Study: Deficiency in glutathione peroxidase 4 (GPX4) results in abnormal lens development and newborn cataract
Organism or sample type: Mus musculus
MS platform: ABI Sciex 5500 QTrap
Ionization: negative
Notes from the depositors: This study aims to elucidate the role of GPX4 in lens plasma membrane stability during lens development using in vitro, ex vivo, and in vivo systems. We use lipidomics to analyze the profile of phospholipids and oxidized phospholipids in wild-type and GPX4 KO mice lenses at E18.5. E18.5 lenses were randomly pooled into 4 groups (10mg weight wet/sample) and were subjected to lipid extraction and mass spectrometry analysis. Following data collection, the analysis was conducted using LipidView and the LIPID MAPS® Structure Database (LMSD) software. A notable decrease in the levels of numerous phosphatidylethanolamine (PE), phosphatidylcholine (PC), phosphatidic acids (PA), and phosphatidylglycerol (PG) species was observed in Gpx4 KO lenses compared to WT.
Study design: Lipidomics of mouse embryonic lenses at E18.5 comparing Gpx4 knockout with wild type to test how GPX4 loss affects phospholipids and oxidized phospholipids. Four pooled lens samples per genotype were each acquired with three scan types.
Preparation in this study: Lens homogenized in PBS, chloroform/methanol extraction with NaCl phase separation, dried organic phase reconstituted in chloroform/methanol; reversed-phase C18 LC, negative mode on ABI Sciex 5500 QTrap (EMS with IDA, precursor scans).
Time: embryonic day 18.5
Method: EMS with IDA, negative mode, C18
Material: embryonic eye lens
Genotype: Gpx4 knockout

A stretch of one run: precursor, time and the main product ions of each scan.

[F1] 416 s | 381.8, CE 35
mz | 130.2 | 144.1 | 164.4 | 171.4 | 172.2 | 188.4 | 208.3 | 209.3 | 223.2 | 233.2 | 237.5 | 241.0 | 248.1 | 257.3 | 259.2 | 281.2 | 293.4 | 295.6 | 301.4 | 313.6 | 317.4 | 321.3 | 341.4 | 342.1 | 353.7 | 361.4 | 363.7 | 381.5
height | 7 | 7 | 9 | 11 | 6 | 11 | 3 | 5 | 5 | 3 | 3 | 5 | 5 | 5 | 3 | 9 | 6 | 4 | 10 | 4 | 18 | 3 | 13 | 5 | 6 | 12 | 9 | 100

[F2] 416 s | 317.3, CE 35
mz | 160.3 | 164.2 | 182.3 | 184.7 | 188.8 | 192.4 | 200.2 | 210.4 | 212.3 | 214.3 | 228.4 | 232.2 | 234.1 | 252.5 | 256.0 | 256.4 | 259.6 | 266.2 | 270.5 | 274.4 | 276.5 | 296.4 | 297.3 | 298.1 | 317.2
height | 39 | 23 | 29 | 28 | 24 | 52 | 5 | 20 | 53 | 24 | 16 | 67 | 9 | 32 | 36 | 63 | 28 | 32 | 28 | 23 | 55 | 100 | 5 | 11 | 59

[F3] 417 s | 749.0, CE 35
mz | 298.4 | 304.2 | 314.2 | 360.4 | 366.2 | 368.5 | 392.4 | 402.4 | 412.4 | 419.3 | 444.4 | 446.4 | 456.3 | 460.6 | 462.5 | 464.5 | 480.4 | 508.7 | 516.7 | 518.6 | 522.6 | 534.4 | 540.6 | 564.6 | 608.6 | 668.7 | 728.8 | 748.7
height | 40 | 19 | 17 | 21 | 71 | 28 | 29 | 18 | 19 | 29 | 17 | 24 | 38 | 19 | 17 | 22 | 32 | 25 | 19 | 22 | 17 | 19 | 18 | 31 | 19 | 25 | 18 | 100

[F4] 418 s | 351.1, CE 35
mz | 142.3 | 146.2 | 178.3 | 196.2 | 198.2 | 202.3 | 206.3 | 216.4 | 220.4 | 226.3 | 244.4 | 246.4 | 248.2 | 250.2 | 262.1 | 266.5 | 270.5 | 290.2 | 302.3 | 302.8 | 304.2 | 304.7 | 306.6 | 310.5 | 321.2 | 322.5 | 330.4 | 332.6
height | 9 | 4 | 13 | 5 | 9 | 11 | 18 | 10 | 9 | 39 | 9 | 48 | 6 | 10 | 5 | 16 | 10 | 16 | 5 | 14 | 5 | 68 | 15 | 66 | 6 | 10 | 100 | 22

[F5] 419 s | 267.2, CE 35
mz | 134.2 | 138.4 | 142.1 | 143.2 | 159.0 | 160.4 | 162.4 | 178.4 | 182.2 | 184.6 | 194.8 | 202.5 | 205.4 | 206.4 | 216.4 | 220.6 | 222.6 | 226.2 | 238.3 | 246.3 | 248.4
height | 22 | 21 | 12 | 7 | 13 | 25 | 46 | 79 | 18 | 62 | 3 | 24 | 24 | 54 | 38 | 59 | 85 | 85 | 100 | 90 | 29

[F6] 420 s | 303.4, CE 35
mz | 154.3 | 155.1 | 196.4 | 197.2 | 214.2 | 238.3 | 242.2 | 256.5 | 258.6 | 282.5 | 303.7
height | 57 | 3 | 100 | 6 | 3 | 29 | 3 | 16 | 9 | 10 | 34

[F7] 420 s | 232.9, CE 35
mz | 144.2 | 148.4 | 164.2 | 186.4 | 188.5 | 204.5 | 212.2 | 214.3
height | 11 | 6 | 3 | 8 | 9 | 12 | 5 | 100

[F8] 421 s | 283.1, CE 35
mz | 132.0 | 138.4 | 150.7 | 152.3 | 166.0 | 172.2 | 176.1 | 178.4 | 179.2 | 180.4 | 194.3 | 196.5 | 198.6 | 199.8 | 202.4 | 206.1 | 214.2 | 216.4 | 220.6 | 222.4 | 234.3 | 236.9 | 238.3 | 240.1 | 242.3 | 254.2 | 262.4 | 264.4
height | 17 | 16 | 10 | 17 | 11 | 7 | 11 | 18 | 13 | 11 | 41 | 35 | 46 | 9 | 20 | 11 | 10 | 47 | 61 | 70 | 18 | 5 | 29 | 13 | 60 | 58 | 100 | 40

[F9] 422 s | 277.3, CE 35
mz | 129.3 | 145.4 | 146.3 | 146.9 | 150.4 | 158.1 | 170.4 | 172.8 | 188.5 | 192.3 | 193.2 | 204.6 | 208.5 | 212.0 | 212.8 | 216.4 | 218.1 | 227.8 | 228.6 | 232.6 | 234.3 | 236.3 | 237.2 | 238.7 | 248.4 | 256.0 | 258.5 | 277.2
height | 16 | 95 | 55 | 19 | 9 | 9 | 25 | 11 | 10 | 92 | 6 | 28 | 38 | 4 | 23 | 87 | 5 | 7 | 16 | 100 | 8 | 27 | 5 | 10 | 14 | 38 | 17 | 21

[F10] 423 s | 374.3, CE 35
mz | 140.2 | 199.4 | 200.5 | 227.2 | 234.2 | 253.4 | 271.4 | 275.5 | 283.5 | 299.3 | 304.4 | 305.3 | 306.4 | 309.4 | 310.4 | 311.8 | 313.5 | 325.7 | 327.5 | 328.5 | 333.4 | 334.1 | 337.7 | 353.5 | 354.4 | 355.9 | 357.3 | 374.3
height | 12 | 13 | 62 | 23 | 17 | 20 | 12 | 12 | 25 | 27 | 14 | 16 | 38 | 46 | 15 | 17 | 100 | 12 | 28 | 27 | 18 | 19 | 13 | 90 | 59 | 85 | 23 | 91

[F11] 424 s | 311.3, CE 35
mz | 134.0 | 136.4 | 154.1 | 182.1 | 183.2 | 186.2 | 198.1 | 204.2 | 207.4 | 210.8 | 222.4 | 226.4 | 226.8 | 230.3 | 232.6 | 250.6 | 266.6 | 271.1 | 274.2 | 276.4 | 276.8 | 290.6 | 292.4 | 293.2
height | 6 | 26 | 29 | 6 | 4 | 35 | 75 | 15 | 53 | 15 | 76 | 35 | 14 | 23 | 17 | 23 | 100 | 11 | 60 | 35 | 5 | 63 | 78 | 15

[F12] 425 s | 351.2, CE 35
mz | 140.0 | 164.3 | 170.2 | 178.3 | 196.6 | 198.3 | 201.2 | 202.7 | 206.4 | 220.2 | 226.4 | 246.5 | 262.2 | 266.2 | 270.5 | 282.3 | 290.4 | 302.7 | 303.6 | 304.7 | 306.4 | 310.3 | 322.5 | 330.4 | 332.7
height | 3 | 5 | 3 | 5 | 6 | 7 | 2 | 5 | 20 | 7 | 13 | 21 | 4 | 8 | 7 | 8 | 19 | 24 | 9 | 100 | 12 | 45 | 8 | 41 | 4

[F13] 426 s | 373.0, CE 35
mz | 120.0 | 154.3 | 180.0 | 203.1 | 208.2 | 210.3 | 214.3 | 228.4 | 242.1 | 244.6 | 246.5 | 248.4 | 268.6 | 272.2 | 276.5 | 288.3 | 292.4 | 296.1 | 304.5 | 308.5 | 312.5 | 324.5 | 326.6 | 328.9 | 332.5 | 344.2 | 352.5 | 354.7
height | 3 | 9 | 7 | 4 | 2 | 4 | 5 | 19 | 3 | 8 | 13 | 53 | 27 | 4 | 9 | 21 | 8 | 4 | 26 | 13 | 64 | 13 | 17 | 12 | 70 | 4 | 100 | 31

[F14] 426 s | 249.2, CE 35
mz | 110.1 | 116.1 | 118.3 | 134.1 | 136.1 | 144.5 | 176.2 | 180.6 | 184.2 | 188.4 | 191.3 | 204.5 | 204.9 | 208.4 | 228.4
height | 17 | 43 | 78 | 9 | 39 | 30 | 22 | 35 | 28 | 46 | 22 | 35 | 9 | 63 | 100

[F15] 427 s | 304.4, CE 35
mz | 154.6 | 165.0 | 174.0 | 177.0 | 180.3 | 182.0 | 190.2 | 192.3 | 193.0 | 196.2 | 198.1 | 198.8 | 200.4 | 208.2 | 212.9 | 216.3 | 218.1 | 220.4 | 221.1 | 224.4 | 240.4 | 244.3 | 258.0 | 262.0 | 263.6 | 264.4 | 284.3 | 286.4
height | 45 | 3 | 13 | 8 | 20 | 9 | 4 | 36 | 3 | 8 | 10 | 15 | 31 | 7 | 3 | 28 | 6 | 100 | 8 | 36 | 21 | 51 | 3 | 6 | 27 | 40 | 59 | 5

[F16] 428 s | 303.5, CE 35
mz | 154.3 | 196.4 | 242.3 | 283.2 | 303.6
height | 12 | 13 | 4 | 3 | 100

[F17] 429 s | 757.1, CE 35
mz | 314.8 | 328.5 | 364.5 | 376.3 | 396.4 | 406.4 | 408.4 | 428.5 | 436.6 | 446.4 | 464.5 | 478.6 | 492.4 | 506.5 | 512.5 | 530.4 | 534.4 | 548.5 | 568.7 | 572.5 | 576.5 | 612.6 | 636.7 | 656.6 | 676.7 | 716.7 | 736.8 | 756.8
height | 34 | 31 | 27 | 25 | 36 | 53 | 83 | 66 | 59 | 25 | 42 | 52 | 77 | 34 | 59 | 42 | 25 | 42 | 28 | 62 | 28 | 34 | 31 | 31 | 44 | 100 | 30 | 92

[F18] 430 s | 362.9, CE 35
mz | 164.2 | 166.2 | 174.2 | 210.5 | 214.5 | 218.6 | 238.5 | 240.2 | 242.6 | 246.5 | 254.2 | 256.4 | 258.4 | 272.3 | 274.4 | 278.4 | 282.4 | 294.2 | 298.3 | 299.4 | 302.5 | 314.5 | 316.4 | 317.8 | 322.4 | 334.3 | 342.4 | 344.5
height | 3 | 3 | 6 | 7 | 6 | 9 | 11 | 7 | 9 | 6 | 7 | 15 | 13 | 4 | 9 | 8 | 10 | 4 | 18 | 5 | 53 | 12 | 18 | 3 | 100 | 6 | 82 | 13

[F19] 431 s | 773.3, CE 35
mz | 302.5 | 316.6 | 336.4 | 338.4 | 346.3 | 363.2 | 390.5 | 402.5 | 404.7 | 422.3 | 438.4 | 450.4 | 456.6 | 507.8 | 508.8 | 510.7 | 528.9 | 542.5 | 546.7 | 548.5 | 562.6 | 565.1 | 568.7 | 570.6 | 588.5 | 684.5 | 752.9 | 772.9
height | 8 | 6 | 7 | 9 | 7 | 10 | 7 | 9 | 10 | 8 | 9 | 6 | 10 | 28 | 100 | 14 | 7 | 10 | 10 | 7 | 19 | 8 | 12 | 7 | 9 | 8 | 7 | 7

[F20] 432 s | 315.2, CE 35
mz | 160.5 | 162.6 | 168.2 | 170.4 | 186.5 | 187.2 | 190.3 | 196.6 | 210.3 | 214.8 | 222.6 | 226.6 | 228.2 | 230.4 | 232.5 | 234.8 | 254.3 | 255.0 | 256.1 | 266.2 | 268.5 | 274.4 | 276.3 | 286.2 | 294.4 | 296.4 | 297.3 | 299.8
height | 43 | 18 | 12 | 27 | 53 | 6 | 23 | 16 | 37 | 5 | 19 | 29 | 28 | 52 | 14 | 6 | 33 | 4 | 27 | 40 | 85 | 20 | 5 | 8 | 100 | 33 | 6 | 4

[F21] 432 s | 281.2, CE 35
mz | 110.4 | 112.1 | 150.8 | 156.2 | 160.1 | 164.4 | 176.3 | 177.1 | 184.5 | 192.3 | 196.4 | 200.4 | 204.7 | 214.2 | 216.4 | 220.4 | 232.3 | 234.4 | 236.1 | 236.5 | 240.6 | 241.3 | 252.3 | 260.3 | 262.2 | 281.3
height | 11 | 15 | 8 | 23 | 7 | 13 | 36 | 31 | 10 | 19 | 33 | 43 | 14 | 16 | 48 | 65 | 54 | 22 | 5 | 14 | 56 | 6 | 6 | 100 | 29 | 20

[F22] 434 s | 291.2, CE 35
mz | 154.4 | 158.9 | 162.3 | 166.3 | 176.7 | 186.3 | 187.1 | 204.3 | 206.0 | 206.5 | 208.7 | 219.0 | 222.4 | 230.1 | 234.3 | 246.5 | 250.2 | 262.4 | 270.6 | 272.1 | 272.5 | 291.6
height | 6 | 5 | 11 | 16 | 13 | 34 | 14 | 5 | 2 | 14 | 10 | 3 | 9 | 9 | 6 | 13 | 17 | 100 | 31 | 4 | 11 | 14

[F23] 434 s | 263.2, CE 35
mz | 128.2 | 130.3 | 138.2 | 152.9 | 155.4 | 156.2 | 158.4 | 174.4 | 178.2 | 192.0 | 194.2 | 198.5 | 199.1 | 202.3 | 203.2 | 205.3 | 214.6 | 216.4 | 218.5 | 222.4 | 226.0 | 234.3 | 242.4 | 243.2 | 243.5 | 244.5
height | 7 | 7 | 2 | 3 | 10 | 94 | 34 | 8 | 10 | 2 | 12 | 16 | 4 | 9 | 3 | 8 | 28 | 26 | 20 | 66 | 9 | 28 | 100 | 3 | 9 | 14

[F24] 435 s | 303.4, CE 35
mz | 154.3 | 155.2 | 196.4 | 214.3 | 238.5 | 256.5
height | 43 | 2 | 100 | 3 | 16 | 14

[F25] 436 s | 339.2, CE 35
mz | 162.4 | 164.6 | 172.3 | 186.4 | 188.7 | 194.3 | 204.1 | 206.5 | 212.8 | 214.5 | 217.8 | 220.6 | 232.3 | 232.8 | 234.3 | 235.3 | 238.3 | 250.5 | 254.4 | 258.3 | 274.3 | 278.3 | 298.2 | 302.3 | 311.3 | 318.5
height | 78 | 15 | 9 | 7 | 9 | 9 | 5 | 7 | 9 | 8 | 5 | 17 | 27 | 5 | 7 | 42 | 20 | 7 | 10 | 9 | 7 | 37 | 87 | 4 | 5 | 100

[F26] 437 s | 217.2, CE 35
mz | 112.5 | 128.3 | 132.5 | 148.2 | 152.4 | 155.0 | 156.4 | 176.4 | 190.2 | 196.5 | 198.4 | 217.6
height | 35 | 47 | 61 | 14 | 96 | 27 | 100 | 24 | 10 | 43 | 43 | 8

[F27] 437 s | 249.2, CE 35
mz | 120.2 | 122.5 | 160.4 | 164.2 | 180.4 | 184.4 | 188.6 | 204.5 | 208.6 | 228.4 | 249.2
height | 9 | 37 | 35 | 17 | 66 | 25 | 8 | 25 | 37 | 63 | 100

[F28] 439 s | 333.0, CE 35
mz | 144.3 | 156.1 | 160.3 | 169.1 | 180.3 | 182.2 | 188.3 | 192.2 | 206.3 | 208.5 | 209.4 | 216.4 | 228.2 | 244.4 | 246.2 | 247.9 | 248.5 | 264.5 | 266.4 | 268.4 | 272.3 | 289.3 | 292.5 | 304.4 | 312.3 | 313.7 | 314.3 | 315.3
height | 11 | 8 | 18 | 3 | 21 | 4 | 32 | 16 | 13 | 31 | 10 | 9 | 36 | 26 | 5 | 11 | 16 | 23 | 15 | 13 | 76 | 5 | 38 | 24 | 100 | 16 | 14 | 4

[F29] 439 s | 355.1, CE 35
mz | 182.4 | 190.3 | 198.5 | 204.5 | 206.1 | 210.4 | 218.3 | 220.4 | 222.2 | 228.1 | 230.5 | 242.3 | 250.6 | 254.3 | 266.5 | 268.7 | 270.3 | 274.4 | 294.4 | 306.5 | 308.5 | 309.1 | 310.2 | 314.4 | 326.3 | 334.4 | 335.8 | 336.4
height | 11 | 10 | 19 | 32 | 9 | 37 | 13 | 17 | 6 | 10 | 31 | 4 | 21 | 6 | 14 | 11 | 24 | 21 | 24 | 17 | 21 | 5 | 8 | 75 | 7 | 100 | 4 | 32

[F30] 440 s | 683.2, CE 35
mz | 304.8 | 318.6 | 331.6 | 344.4 | 354.3 | 364.6 | 394.6 | 406.3 | 414.4 | 422.3 | 434.5 | 438.3 | 444.6 | 450.0 | 452.5 | 456.0 | 458.6 | 464.2 | 476.4 | 500.5 | 502.6 | 518.5 | 576.4 | 602.7 | 622.5 | 634.8 | 642.4 | 662.6
height | 32 | 32 | 21 | 42 | 100 | 63 | 42 | 50 | 24 | 34 | 32 | 55 | 32 | 42 | 55 | 47 | 50 | 32 | 32 | 26 | 53 | 53 | 37 | 92 | 24 | 24 | 37 | 32

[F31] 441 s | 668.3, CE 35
mz | 118.6 | 281.6 | 300.1 | 310.6 | 320.4 | 324.6 | 335.8 | 350.2 | 360.2 | 366.4 | 370.6 | 386.5 | 400.4 | 405.6 | 426.7 | 431.5 | 433.7 | 454.3 | 464.7 | 483.6 | 507.0 | 521.3 | 567.6 | 579.5 | 584.6 | 587.7 | 608.5 | 628.5
height | 21 | 53 | 20 | 14 | 14 | 14 | 35 | 12 | 25 | 13 | 12 | 18 | 39 | 100 | 28 | 14 | 14 | 21 | 16 | 14 | 14 | 13 | 13 | 15 | 14 | 18 | 14 | 15

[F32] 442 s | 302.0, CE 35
mz | 126.2 | 128.4 | 146.1 | 149.2 | 156.1 | 158.1 | 171.5 | 172.8 | 178.2 | 193.1 | 197.3 | 198.0 | 199.2 | 213.4 | 215.2 | 217.5 | 221.3 | 233.4 | 237.5 | 238.3 | 241.4 | 255.7 | 256.5 | 257.4 | 259.1 | 261.3 | 281.3 | 283.3
height | 14 | 50 | 12 | 16 | 8 | 12 | 37 | 12 | 17 | 17 | 22 | 6 | 27 | 17 | 24 | 31 | 45 | 41 | 20 | 14 | 91 | 70 | 26 | 32 | 12 | 58 | 100 | 24

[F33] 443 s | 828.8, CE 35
mz | 344.4 | 360.2 | 394.3 | 416.6 | 440.5 | 448.3 | 464.5 | 470.3 | 476.4 | 496.5 | 524.7 | 536.7 | 540.4 | 546.4 | 556.5 | 560.6 | 564.6 | 588.6 | 598.4 | 604.5 | 624.6 | 644.3 | 654.7 | 688.8 | 768.7 | 788.9 | 808.9 | 828.7
height | 58 | 21 | 23 | 44 | 29 | 29 | 31 | 23 | 25 | 31 | 50 | 21 | 25 | 21 | 33 | 42 | 38 | 27 | 27 | 38 | 25 | 21 | 69 | 100 | 29 | 25 | 42 | 54

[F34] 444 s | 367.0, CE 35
mz | 192.2 | 198.3 | 202.4 | 212.2 | 216.2 | 218.4 | 220.5 | 222.2 | 232.4 | 234.3 | 240.2 | 242.3 | 244.2 | 246.1 | 260.2 | 262.4 | 266.4 | 282.3 | 292.3 | 294.2 | 298.5 | 302.3 | 306.4 | 316.4 | 318.3 | 320.5 | 326.4 | 346.5
height | 9 | 8 | 7 | 6 | 7 | 7 | 11 | 16 | 6 | 8 | 6 | 21 | 7 | 10 | 8 | 14 | 21 | 11 | 9 | 10 | 15 | 15 | 100 | 7 | 8 | 14 | 59 | 55

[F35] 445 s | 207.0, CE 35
mz | 110.2 | 118.3 | 134.4 | 142.3 | 146.5 | 158.2 | 162.3 | 166.3 | 166.9 | 178.2 | 186.4
height | 5 | 23 | 5 | 13 | 9 | 3 | 100 | 24 | 6 | 21 | 35

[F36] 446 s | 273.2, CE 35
mz | 116.1 | 136.1 | 142.3 | 148.3 | 164.5 | 166.5 | 168.3 | 170.4 | 180.2 | 181.0 | 184.4 | 186.3 | 188.4 | 192.2 | 196.9 | 200.2 | 204.2 | 206.2 | 208.4 | 212.3 | 218.2 | 226.6 | 228.5 | 229.2 | 231.9 | 232.5 | 233.1 | 252.4
height | 7 | 12 | 20 | 31 | 22 | 19 | 63 | 41 | 4 | 6 | 15 | 13 | 32 | 19 | 6 | 4 | 26 | 9 | 18 | 21 | 4 | 16 | 32 | 9 | 6 | 57 | 5 | 100

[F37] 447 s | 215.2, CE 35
mz | 130.5 | 136.4 | 154.2 | 155.5 | 156.4 | 157.6 | 174.3 | 194.2
height | 7 | 13 | 12 | 51 | 100 | 22 | 10 | 13

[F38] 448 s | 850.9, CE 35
mz | 306.5 | 330.5 | 340.4 | 356.4 | 360.4 | 402.4 | 432.7 | 440.4 | 448.5 | 452.5 | 510.6 | 542.6 | 548.5 | 560.5 | 578.6 | 586.7 | 598.7 | 606.6 | 618.5 | 622.5 | 626.6 | 644.6 | 666.6 | 690.6 | 730.7 | 750.7 | 770.6 | 850.8
height | 37 | 32 | 35 | 32 | 33 | 34 | 32 | 33 | 36 | 68 | 40 | 35 | 36 | 38 | 42 | 42 | 34 | 46 | 41 | 51 | 43 | 33 | 56 | 33 | 41 | 49 | 36 | 100

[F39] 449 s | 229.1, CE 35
mz | 110.1 | 112.2 | 128.4 | 138.4 | 140.4 | 142.2 | 149.2 | 160.0 | 160.5 | 164.5 | 166.2 | 168.3 | 169.4 | 180.3 | 182.4 | 184.1 | 184.6 | 188.3 | 208.4 | 210.2 | 229.1
height | 5 | 8 | 11 | 9 | 15 | 48 | 10 | 7 | 24 | 17 | 11 | 24 | 18 | 57 | 11 | 7 | 29 | 100 | 93 | 34 | 52

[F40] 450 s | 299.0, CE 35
mz | 128.9 | 150.5 | 154.4 | 166.3 | 168.1 | 174.5 | 186.2 | 194.7 | 196.4 | 208.4 | 210.3 | 212.5 | 214.6 | 216.9 | 230.3 | 232.6 | 238.5 | 250.6 | 252.5 | 254.2 | 258.4 | 278.3
height | 2 | 7 | 31 | 4 | 3 | 9 | 3 | 17 | 83 | 4 | 2 | 3 | 8 | 2 | 6 | 3 | 100 | 4 | 28 | 3 | 9 | 12

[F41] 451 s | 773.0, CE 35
mz | 300.5 | 317.8 | 324.4 | 352.7 | 374.6 | 386.6 | 396.6 | 405.6 | 414.3 | 417.5 | 448.4 | 452.3 | 456.3 | 458.3 | 480.6 | 482.4 | 492.7 | 508.6 | 524.6 | 528.5 | 554.7 | 568.4 | 604.7 | 612.5 | 712.7 | 732.7 | 752.7 | 772.7
height | 25 | 32 | 54 | 47 | 58 | 28 | 32 | 32 | 25 | 33 | 32 | 28 | 28 | 33 | 33 | 26 | 53 | 47 | 32 | 35 | 28 | 63 | 37 | 74 | 30 | 100 | 47 | 91

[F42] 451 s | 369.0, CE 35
mz | 112.0 | 130.3 | 150.3 | 198.2 | 216.7 | 222.4 | 224.8 | 232.5 | 234.2 | 240.7 | 244.4 | 246.2 | 252.3 | 264.3 | 265.5 | 278.3 | 284.3 | 300.6 | 304.6 | 308.3 | 310.3 | 320.5 | 322.3 | 324.3 | 328.4 | 340.4 | 348.5 | 350.4
height | 4 | 36 | 5 | 6 | 11 | 4 | 8 | 12 | 6 | 6 | 27 | 7 | 6 | 38 | 6 | 5 | 20 | 11 | 19 | 69 | 5 | 11 | 15 | 14 | 100 | 14 | 50 | 11

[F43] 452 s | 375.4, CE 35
mz | 118.2 | 152.4 | 184.6 | 190.5 | 192.2 | 193.1 | 204.2 | 212.3 | 228.1 | 248.1 | 264.4 | 270.3 | 274.3 | 276.4 | 279.1 | 284.4 | 286.1 | 294.1 | 295.3 | 314.4 | 326.4 | 326.9 | 334.2 | 346.5 | 354.4 | 355.5 | 359.9 | 375.3
height | 17 | 10 | 12 | 14 | 5 | 8 | 9 | 8 | 18 | 6 | 8 | 21 | 9 | 12 | 8 | 10 | 25 | 9 | 8 | 91 | 16 | 16 | 88 | 15 | 100 | 20 | 10 | 56

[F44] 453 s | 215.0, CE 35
mz | 116.3 | 154.3 | 155.4 | 156.5 | 157.5 | 174.2 | 194.1 | 215.3
height | 13 | 28 | 48 | 100 | 13 | 4 | 4 | 69

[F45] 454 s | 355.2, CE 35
mz | 116.1 | 188.1 | 192.5 | 204.3 | 205.8 | 210.3 | 210.8 | 211.2 | 220.9 | 224.4 | 230.5 | 232.3 | 246.3 | 248.6 | 250.5 | 254.2 | 266.4 | 268.2 | 270.4 | 274.4 | 294.6 | 306.4 | 314.4 | 316.8 | 326.3 | 334.5 | 336.2 | 339.8
height | 9 | 9 | 19 | 27 | 5 | 41 | 7 | 7 | 11 | 33 | 48 | 21 | 16 | 13 | 27 | 7 | 23 | 11 | 38 | 13 | 27 | 17 | 100 | 7 | 10 | 85 | 32 | 8

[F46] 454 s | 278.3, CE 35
mz | 172.4 | 189.4 | 193.3 | 197.0 | 203.7 | 209.2 | 218.2 | 231.2 | 232.3 | 237.4 | 238.4 | 257.5 | 258.8 | 278.3
height | 2 | 16 | 21 | 8 | 5 | 5 | 11 | 8 | 100 | 8 | 21 | 8 | 21 | 79

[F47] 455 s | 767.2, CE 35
mz | 324.9 | 344.5 | 362.3 | 366.5 | 410.3 | 412.4 | 432.6 | 434.4 | 438.5 | 474.6 | 476.4 | 486.5 | 502.5 | 506.3 | 514.6 | 516.5 | 522.5 | 542.5 | 563.0 | 582.5 | 585.5 | 602.6 | 622.6 | 666.7 | 686.6 | 706.5 | 726.6 | 746.8
height | 41 | 31 | 34 | 33 | 45 | 50 | 36 | 35 | 41 | 37 | 41 | 31 | 41 | 36 | 39 | 44 | 35 | 99 | 35 | 100 | 37 | 45 | 35 | 66 | 48 | 51 | 37 | 63

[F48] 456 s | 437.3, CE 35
mz | 109.6 | 181.3 | 204.4 | 214.1 | 252.2 | 266.5 | 272.3 | 304.7 | 306.2 | 310.3 | 312.5 | 314.4 | 316.3 | 328.4 | 330.4 | 332.4 | 333.6 | 334.6 | 336.4 | 348.4 | 352.5 | 356.4 | 368.3 | 372.5 | 376.4 | 390.8 | 396.4 | 416.5
height | 14 | 14 | 15 | 11 | 15 | 27 | 76 | 27 | 29 | 23 | 30 | 19 | 34 | 21 | 24 | 50 | 18 | 23 | 33 | 18 | 15 | 100 | 13 | 17 | 86 | 12 | 56 | 89

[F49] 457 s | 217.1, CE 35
mz | 110.3 | 128.3 | 132.2 | 138.3 | 152.3 | 153.2 | 154.0 | 156.3 | 166.3 | 168.4 | 170.5 | 172.1 | 176.3 | 176.6 | 188.4 | 189.1 | 189.5 | 196.4 | 197.2 | 198.3
height | 47 | 36 | 45 | 17 | 32 | 8 | 3 | 74 | 15 | 18 | 28 | 13 | 20 | 15 | 42 | 4 | 17 | 100 | 13 | 53

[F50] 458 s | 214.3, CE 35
mz | 155.4 | 156.4 | 214.4
height | 100 | 10 | 20

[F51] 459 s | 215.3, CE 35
mz | 154.3 | 155.3 | 156.4 | 157.3 | 159.0 | 186.1 | 194.3 | 196.4
height | 43 | 100 | 97 | 26 | 7 | 9 | 20 | 16
